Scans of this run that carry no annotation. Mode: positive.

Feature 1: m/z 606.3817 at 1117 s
strong (>30%): 604.4250 603.4077 595.8897 293.1248 173.0737
medium (5-30%): 579.8624 450.3443 383.3036 344.2502 339.2835 338.1361 323.2892 320.3150 315.1493 311.7557 294.9379 265.9674 263.1443 241.1982 177.1117 163.1482 91.0785

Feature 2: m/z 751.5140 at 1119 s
strong (>30%): 711.3818 710.3881 709.3777
medium (5-30%): 749.4978 713.3862 712.3759 706.8871 648.9509 606.8912 606.4157 603.6153 521.2241 463.2125 391.2021 369.2199 361.2509 341.7142 282.8436 275.3190 273.1860 209.1210 173.0831

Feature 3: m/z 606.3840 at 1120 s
strong (>30%): 604.4130 603.9153 603.4165 596.3840 595.4065 355.0653 173.0780
medium (5-30%): 604.5281 596.4208 593.7475 576.4111 569.4511 435.0585 366.7566 366.2480 339.2896 337.4114 325.2243 302.2003 276.1646 254.1394 232.8327

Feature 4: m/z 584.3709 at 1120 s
strong (>30%): 582.3973 581.8941 574.8972 567.4669 563.4013 563.0565 551.8672 543.3854 448.2259 434.3157 413.2483 380.3007 348.7625 333.7797 287.1744 269.2916 265.1641 221.1415 211.0026 177.1152 173.0776 58.9070

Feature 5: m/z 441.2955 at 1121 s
strong (>30%): 439.3453 439.2411 438.7735 438.3654 434.4523 434.2615 421.3665 399.2395 396.9560 394.3746 385.3163 383.1275 372.3042 359.3534 315.1522 295.1520 284.2808 94.0329

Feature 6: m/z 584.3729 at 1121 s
strong (>30%): 584.3810
medium (5-30%): 582.3917 581.8983 581.3210 243.1584
weak (<5%): 582.6021 581.2664 577.1612 539.4068 461.7774 416.9545 366.2647 311.7446 310.7052 278.1693 273.1133 226.9478 184.8910 173.0722 149.1315 139.1068 129.9862

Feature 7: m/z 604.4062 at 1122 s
strong (>30%): 602.4899 601.4632 600.8687 566.2108 547.4617 543.4825 541.1833 529.4601 456.2706 420.3759 400.2662 388.7755 368.7411 366.2533 309.1879 210.1176 195.1405 177.1044 174.0821 173.0780 167.0377 117.0928

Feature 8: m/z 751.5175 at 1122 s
strong (>30%): 751.5287 749.5087 711.3788 710.3848 709.3777
medium (5-30%): 749.5728 747.6763 713.3875 712.3774 709.6611 693.3386 681.6552 651.5480 575.9377 509.2833 441.2897 413.2440 309.1809 240.1756 231.0017 217.0228 184.0770

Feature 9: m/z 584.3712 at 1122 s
strong (>30%): 582.4040 581.9090 573.8973 573.3932
medium (5-30%): 582.2087 581.9974 581.7045 581.4340 581.3973 574.3946 525.4647 523.2723 495.2335 472.2910 461.7699 351.7505 320.6892 278.2097 157.0788 133.0842

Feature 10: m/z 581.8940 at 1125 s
strong (>30%): 579.9254 578.4930 574.4064 573.4059 572.6149 565.8715 509.4376 461.7488 461.2571 449.0786 441.3385 395.2261 337.1344 305.1736 297.1601 276.1507 269.2857 265.9644 265.1665 254.1627 221.1420 177.1155

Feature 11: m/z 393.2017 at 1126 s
strong (>30%): 391.1644 382.2483 379.3056 375.1600 374.2816 371.3301 363.4103 354.9793 323.7224 286.8847 279.0834 266.0290 254.2988 225.0482 169.1230 128.1030

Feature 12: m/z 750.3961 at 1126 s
strong (>30%): 711.3788 710.3767 709.3744
medium (5-30%): 746.5713 712.3816 696.3654 694.3711 693.3453 682.5505 653.3287 637.3660 607.5187 565.3596 564.5884 441.2971 431.2645 385.3912 353.2676 321.1705 291.1992 195.0046 184.0690

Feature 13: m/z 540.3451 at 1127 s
strong (>30%): 538.3351 529.8713 529.3537 525.5110 488.5184 463.4001 442.2897 428.7420 337.2285 329.1377 327.2014 300.0588 282.2676 221.1267 211.1200 210.1090 173.0775 165.0884 155.0966 146.1183 123.1173 122.0968

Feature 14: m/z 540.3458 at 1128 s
strong (>30%): 540.3533
medium (5-30%): 538.3745
weak (<5%): 537.5334 537.3856 530.3649 529.8624 529.3519 501.4528 455.3059 441.2909 428.7664 418.2438 418.1664 320.1860 299.2534 265.1668 259.1137 177.1070 166.0846 146.1158 133.0838 122.1143

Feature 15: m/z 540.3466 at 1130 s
strong (>30%): 540.3528
medium (5-30%): 537.8749 529.8621
weak (<5%): 538.3751 530.3622 529.3512 518.3608 442.2960 441.2969 401.3022 372.1660 344.7556 323.1884 322.1873 320.1794 313.3139 276.1446 254.1396 210.1089 177.1123 173.0434 133.0861

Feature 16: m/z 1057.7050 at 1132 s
strong (>30%): 1055.8496 1053.7744 1001.7923 969.6542 928.6111 891.6813 810.7927 748.4550 698.3755 601.5131 569.4620 518.3248 493.3960 442.2995 417.2717 393.2411 389.2608 368.1070 337.1334 247.1944 232.9784 100.9617

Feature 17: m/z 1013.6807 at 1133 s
strong (>30%): 1013.6944
medium (5-30%): 1011.8798 1010.9114 1010.6187 958.8872 929.5988 928.5879 927.6016 869.8374 714.6169 701.5033 585.4922 471.3432 469.3182 469.2869 463.1643 455.2965 374.2116 351.2199 261.1587 245.1832 214.1326

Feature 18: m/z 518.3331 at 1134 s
strong (>30%): 518.3396
medium (5-30%): 515.3987 507.3469
weak (<5%): 516.5567 516.3534 515.8624 515.3500 515.2614 508.3495 487.7531 437.2406 435.2617 408.0691 397.2416 395.7237 395.2259 304.1375 299.0700 293.1618 232.1182 149.0221 136.0810

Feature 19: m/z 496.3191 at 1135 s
strong (>30%): 485.8515 456.3125 455.3125 424.0236 373.7229 145.0951
medium (5-30%): 494.5614 494.5081 493.8716 493.1837 493.0998 445.2093 396.3852 341.1617 311.2524 302.2555 244.1539 217.1020 199.1228 186.1380 174.9653 130.0270

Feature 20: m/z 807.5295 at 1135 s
strong (>30%): 805.9991 804.5024 804.0390 803.5430 793.6659 788.6664 769.4115 737.4525 729.1412 616.4347 455.3372 455.3075 455.2608 390.0505 375.2740 330.2073 305.2388 303.9674 301.2563 215.1468 205.1901 201.1360

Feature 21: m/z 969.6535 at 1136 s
strong (>30%): 969.6656
medium (5-30%): 967.9112 401.3026 261.1430 137.1304
weak (<5%): 930.1754 829.6617 729.6960 703.4456 534.4036 455.1850 422.3087 413.2893 402.2963 396.2669 383.2878 357.1401 338.1433 263.1216 240.9848 215.1418 175.1341

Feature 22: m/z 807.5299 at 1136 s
strong (>30%): 805.6366 803.9838 796.3889 596.4768 561.3627 494.3521 439.2871 437.4618 437.0248 426.2897 390.2161 375.2886 373.1963 369.2808 337.1667 325.3143 265.1758 217.1023 206.1438 173.0725 150.1275 146.1265

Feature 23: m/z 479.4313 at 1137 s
strong (>30%): 479.4344
medium (5-30%): 477.4366 476.3698 463.4402 463.2678 462.4148 461.4270 444.3284 441.2981 440.2973 421.3510 365.3098 338.9893 321.3256 293.9807 270.1024 240.1002 225.1387 195.0435 154.0969 151.0288 125.1072

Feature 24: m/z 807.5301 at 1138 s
strong (>30%): 805.6353 804.6956 804.5996 803.3298 760.5385 684.4549 570.4537 499.3833 389.2299 388.2135 387.2650 375.2740 361.2733 339.9758 316.7589 293.9534 257.1666 244.1717 217.1000 202.9980 175.1315 146.1161

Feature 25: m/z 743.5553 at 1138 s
strong (>30%): 414.2913 413.2885 401.2893 395.2785 145.0480
medium (5-30%): 741.5797 646.4733 455.3158 402.2886 397.2806 396.2866 383.2781 343.2767 331.2769 325.2726 251.1630 250.2868 239.2330 215.1389 175.1368 137.1312 127.0391

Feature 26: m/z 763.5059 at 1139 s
strong (>30%): 763.5153
medium (5-30%): 761.0591 760.9877 746.6320 741.9349 741.5825 482.3744 455.3180 415.3059 397.2910 371.1608 367.3589 344.1351 341.2721 333.2234 305.1415 261.1266 240.2035 236.2405 217.1095 184.0692 127.0327

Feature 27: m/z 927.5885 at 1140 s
strong (>30%): 927.5980 925.6426
weak (<5%): 925.9373 765.5659 597.3459 414.2911 395.2748

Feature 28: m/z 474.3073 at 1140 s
strong (>30%): 474.3123
medium (5-30%): 472.3326 471.3182 471.2578 463.3457 455.9019 352.7169
weak (<5%): 472.7612 471.0057 463.3138 459.8884 459.4105 442.5209 429.3434 364.2408 321.3123 321.1339 307.9574 297.8799 217.1223 186.9997 155.0790

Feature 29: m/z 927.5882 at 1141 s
strong (>30%): 925.6445
medium (5-30%): 924.6404 414.2951
weak (<5%): 925.8183 924.0186 923.6558 704.6491 492.4081 470.0435 469.2841 413.2858 382.8823 381.3116 360.2408 302.0550 272.0652 265.1140 261.1214 232.9663 224.2215 186.0702 129.9885

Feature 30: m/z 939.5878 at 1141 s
strong (>30%): 939.5991
weak (<5%): 937.5863 935.7860 925.0339 915.3553 881.6121 830.2687 672.3388 629.3106 492.3886 482.3920 477.2386 469.2283 456.3403 455.2907 435.2328 415.2738 389.3002 326.2844 324.8725 219.1304 217.0962

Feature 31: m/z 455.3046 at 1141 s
strong (>30%): 455.3110
medium (5-30%): 453.7972 453.2878 452.8035 452.2954 442.1113 439.4160 436.3921 431.3714 416.1463 384.1218 347.8634 335.9614 329.7591 326.2336 315.1594 238.1350 189.0086 175.1418 173.0722 164.1537 149.0222

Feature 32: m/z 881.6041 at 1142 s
strong (>30%): 881.6159
medium (5-30%): 455.3145 217.1038
weak (<5%): 842.5471 838.9285 825.7613 761.6194 742.4827 483.2461 469.3318 466.3698 463.3701 455.5370 449.3432 445.3725 439.3284 427.2967 421.2250 395.2849 383.2889 336.3081 315.2018

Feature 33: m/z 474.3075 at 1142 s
strong (>30%): 474.3127
medium (5-30%): 472.4849 471.8361 471.3409 464.3028 463.3101 459.4239 459.3130 431.2391 430.4252 375.3408 371.1608 366.0859 351.1995 267.1321 256.1842 248.9595 210.1090 188.0957 165.1652 145.9740 144.0732

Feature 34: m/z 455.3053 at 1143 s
strong (>30%): 455.3112
medium (5-30%): 453.3073 452.8000 452.3732 452.3011 436.6880 415.3028 174.0821 87.9152
weak (<5%): 453.4057 453.2423 439.2831 419.9479 393.3167 388.9434 335.3784 329.3042 325.8603 315.1704 228.2244 165.9593 99.9106

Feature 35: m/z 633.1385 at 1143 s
strong (>30%): 631.4384
medium (5-30%): 631.5427 573.3527 569.4646 564.0494 487.9122 483.3111 478.2442 447.1255 430.0831 373.0965 337.1413 312.3007 303.1183 302.0554 225.0573 223.0621 212.1308 207.1252 201.0743 175.1342 151.0729

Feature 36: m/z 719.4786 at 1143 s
strong (>30%): 719.4880
medium (5-30%): 717.6063 716.4997 715.5443 575.3848 565.3423 523.4816 467.3553 455.2786 425.7681 396.6633 395.3167 365.2947 361.2696 356.9734 313.2722 283.9726 263.2315 249.1703 247.8399 198.1357 157.1236

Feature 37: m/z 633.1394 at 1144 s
strong (>30%): 633.1487
medium (5-30%): 631.4396 372.1010
weak (<5%): 631.5648 631.2639 630.5109 587.1981 476.8121 447.1229 374.0994 373.1001 371.1013 359.0577 358.0555 357.0665 355.0635 297.0856 225.0469 223.0624 215.1472 169.0605 157.1008

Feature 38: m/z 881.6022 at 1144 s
strong (>30%): 881.6127
medium (5-30%): 484.2425 465.3684 217.1026
weak (<5%): 880.0812 878.6626 878.6100 877.6627 877.5441 864.9714 518.3244 470.3064 447.3788 421.2474 383.3105 380.2847 329.1699 265.9602 242.9628 224.0723 140.8800 113.1315

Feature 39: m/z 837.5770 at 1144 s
strong (>30%): 837.5884
medium (5-30%): 833.7640 173.0775
weak (<5%): 835.9286 835.8462 833.1438 793.0880 723.6959 709.5760 689.2996 602.7581 457.3652 455.3096 438.8984 431.9251 324.8794 308.1387 255.9546 232.9813 217.1253 205.0873 175.1338

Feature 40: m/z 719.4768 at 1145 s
strong (>30%): 717.9512 715.5453 699.6959 678.7686 663.4675 577.8593 541.8130 504.3719 457.2588 455.3093 441.3035 417.2877 379.3421 378.3210 373.2187 360.3161 312.1874 306.0042 263.2374 193.0966 187.1468 87.9187

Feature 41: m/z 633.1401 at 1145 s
strong (>30%): 633.1470
medium (5-30%): 631.4366
weak (<5%): 631.1154 628.3771 618.1854 588.8057 586.0704 575.3409 447.1073 445.1018 441.8517 376.0235 374.0985 373.0916 371.1006 287.0157 284.9020 249.0065 227.0378 224.0635 223.0662 215.1415

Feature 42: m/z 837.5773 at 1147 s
strong (>30%): 837.5884
weak (<5%): 835.6398 835.3192 834.2150 808.8231 773.9969 679.0920 671.0504 475.3195 456.8090 455.3170 443.9806 429.2911 364.2609 244.1812 233.1734 205.7983 195.1409 174.1006 172.0973 135.0986 107.9651

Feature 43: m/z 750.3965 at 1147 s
strong (>30%): 712.3814 711.3721 710.3800 709.3776
medium (5-30%): 713.3846 712.0243 710.6086 695.3646 689.5890 641.2061 593.3362 456.3097 413.2991 395.2802 343.2908 337.0829 298.2760 268.2641 196.1014 194.1551 137.1375 100.0738

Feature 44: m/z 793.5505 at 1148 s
strong (>30%): 791.7220 791.1871 790.6429 789.6255 785.6575 776.4846 720.9744 623.3337 551.3768 538.4834 531.8713 519.7628 473.7148 361.2354 357.2629 344.7155 340.2327 313.2616 266.1490 239.8152 176.1418 167.9241

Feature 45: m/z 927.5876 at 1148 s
strong (>30%): 927.5964
medium (5-30%): 925.7614 925.6333 925.6096 924.0062 923.7781 923.0002 892.0510 878.8906 698.4553 513.4790 493.3524 492.3953 456.3322 455.3121 413.2874 401.3069 382.9022 360.2525 351.1383 194.9990 130.0022

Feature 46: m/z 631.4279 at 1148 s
strong (>30%): 631.4334
medium (5-30%): 629.5173 629.3911 628.5624 617.5182 560.3162 438.2281 433.1305 380.7436 371.0997 358.0496 356.1802 355.3355 299.0601 285.1914 285.0065 217.1052 209.0373 197.1031 186.1139 167.0817 167.0302

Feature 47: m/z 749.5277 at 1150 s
strong (>30%): 749.5328 710.3820 709.3784
medium (5-30%): 712.3801 711.3817 695.3481 693.3371 653.2808 481.2956 395.2808
weak (<5%): 653.3160 610.4998 559.3082 486.4269 403.2828 379.2962 293.1443 235.1956 231.2047 185.0735 161.1029 129.9954

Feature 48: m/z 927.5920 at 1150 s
strong (>30%): 927.6009
medium (5-30%): 925.6353 923.9119 898.8405 879.3859 878.8371 867.7993 787.5273 564.3421 499.3632 487.4151 481.3960 478.3918 469.3346 456.2914 455.3250 414.2993 373.0923 326.1619 313.3319 243.1276 97.1034

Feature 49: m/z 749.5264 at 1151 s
strong (>30%): 749.5358 709.3762
medium (5-30%): 712.3844 711.3813 710.3815
weak (<5%): 747.5793 746.7308 746.5715 745.5999 741.8545 575.4228 335.1232 332.0984 319.2309 313.1545 294.1889 231.2048 214.1416 184.0751 151.1584 147.1090 109.0266

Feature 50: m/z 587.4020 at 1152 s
strong (>30%): 585.5529 585.4518 585.3582 584.3763 571.4767 566.4532 529.4389 515.8632 470.0225 458.6951 441.3127 436.2845 349.1904 345.1369 304.1587 283.2720 281.2755 269.0338 209.7978 175.1078 173.0762 129.9841

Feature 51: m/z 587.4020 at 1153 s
strong (>30%): 587.4106
medium (5-30%): 585.6814 585.4702 584.3996 573.6437 571.2959 542.4263 496.9315 488.2818 455.2788 412.0926 338.3398 335.2473 331.9102 307.1551 307.0190 293.1659 285.2454 246.1415 232.9425 219.1632 217.0995

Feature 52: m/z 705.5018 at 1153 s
strong (>30%): 705.5078
medium (5-30%): 703.5936 653.0441 518.0449 482.3841 173.0752
weak (<5%): 703.4388 702.3979 701.4417 686.5973 670.7514 659.4789 646.5042 531.3624 522.3121 461.2183 433.1309 423.2667 313.2477 285.2353 251.1246 225.1707

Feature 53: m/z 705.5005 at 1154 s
strong (>30%): 703.5289 703.4499 702.5341 702.3547 701.5608 697.0370 669.5361 636.8697 622.1131 573.2249 557.3906 503.3329 449.3614 402.2372 371.2463 349.1724 293.0367 273.1011 270.2469 267.8506 253.1895 153.1647

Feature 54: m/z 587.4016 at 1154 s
strong (>30%): 585.5222 584.8827 584.5651 584.4111 568.4314 567.4875 541.3979 531.9412 531.3767 529.4148 523.7238 483.3556 480.4020 471.8289 445.8116 345.1598 338.0195 312.1640 217.0998 205.1480 173.0805 169.1052

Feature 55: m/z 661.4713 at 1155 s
strong (>30%): 659.5683 659.5070 658.5599 658.4507 655.2542 650.2706 623.9811 608.4128 586.7037 577.4692 556.3620 544.8541 543.6282 482.1967 447.3174 440.2062 427.1910 193.1665 186.1278 166.0853 139.1448 129.0737

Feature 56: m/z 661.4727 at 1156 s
strong (>30%): 659.5007 659.4508 645.5133 616.0415 610.3967 602.5259 577.4740 563.4738 494.3884 488.3307 467.3173 383.2263 336.3310 320.2513 314.3376 281.0124 217.1048 186.1224 170.1006 157.1288 146.1139 121.0985

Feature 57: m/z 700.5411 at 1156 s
strong (>30%): 698.6281 698.5137 697.4769 648.1152 641.5194 471.3275 458.3423 417.2852 383.2551 374.1897 331.7365 298.2076 261.8773 237.1752 235.1645 217.0939 211.0541 205.1081 185.8265 173.0859 147.1093 135.0895

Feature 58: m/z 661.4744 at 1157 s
strong (>30%): 661.4838
weak (<5%): 658.5384 657.4022 642.4832 641.4935 602.9797 600.5969 514.3503 468.2940 459.9368 419.9277 406.4834 360.2415 335.1417 273.1830 243.1714 231.0598 217.1011 186.1182 146.1199 133.0864 129.9887

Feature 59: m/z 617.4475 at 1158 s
strong (>30%): 615.5626 615.5033 615.3935 596.0827 588.5549 579.3298 509.7060 505.4639 389.2807 385.1994 371.9167 371.1635 351.2500 320.2398 263.2506 244.1684 234.1253 217.1037 195.1518 173.0744 130.9867 125.0885

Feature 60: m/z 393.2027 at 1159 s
strong (>30%): 393.2068
medium (5-30%): 391.3031 391.2181 390.2867 376.2167 350.1802 342.7336 335.2031 335.0792 332.0656 319.1757 282.8364 243.1245 237.1378 200.1409 195.1295 181.1269 158.9701 151.1755 135.1122 134.1607 117.0261

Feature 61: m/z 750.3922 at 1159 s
strong (>30%): 711.3774 710.3862 709.3793
medium (5-30%): 750.3929 713.3710 712.3824 710.5127 693.3519 533.4512 467.3032 447.3709 413.2860 395.2691 343.2866 342.2363 334.1326 325.3105 305.8583 277.2507 201.9980 195.1768 139.0693

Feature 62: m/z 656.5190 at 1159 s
strong (>30%): 656.5258 639.4776 375.3062 189.1619
medium (5-30%): 652.6108 613.4342 560.9898 540.3738 456.3277 331.7138 273.1975 266.7922 263.7191 259.1524 244.1670 239.1189 226.2110 215.1416 200.7637 186.1137 165.0962 140.9605

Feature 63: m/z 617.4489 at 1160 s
strong (>30%): 617.4576
weak (<5%): 615.5462 615.5008 615.4448 615.4219 614.8744 614.7362 614.2034 598.5452 542.8287 486.3301 463.8544 452.2253 395.2331 373.7576 357.1874 356.1198 348.2497 334.6566 206.1264 173.0752 139.1139

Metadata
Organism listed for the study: Microbial and fungal isolates from lichen
Instrument: maXis
Study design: Microbial isolates (bacteria, fungi, cyanobacteria) were cultured from a Peltigera hymenina lichen on different agar media and extracted for LC-MS/MS. The data were co-networked with lichen scrape spectra to assign molecules to producer microbes.
Material: agar culture extract
Title: Lichen isolates
Accession: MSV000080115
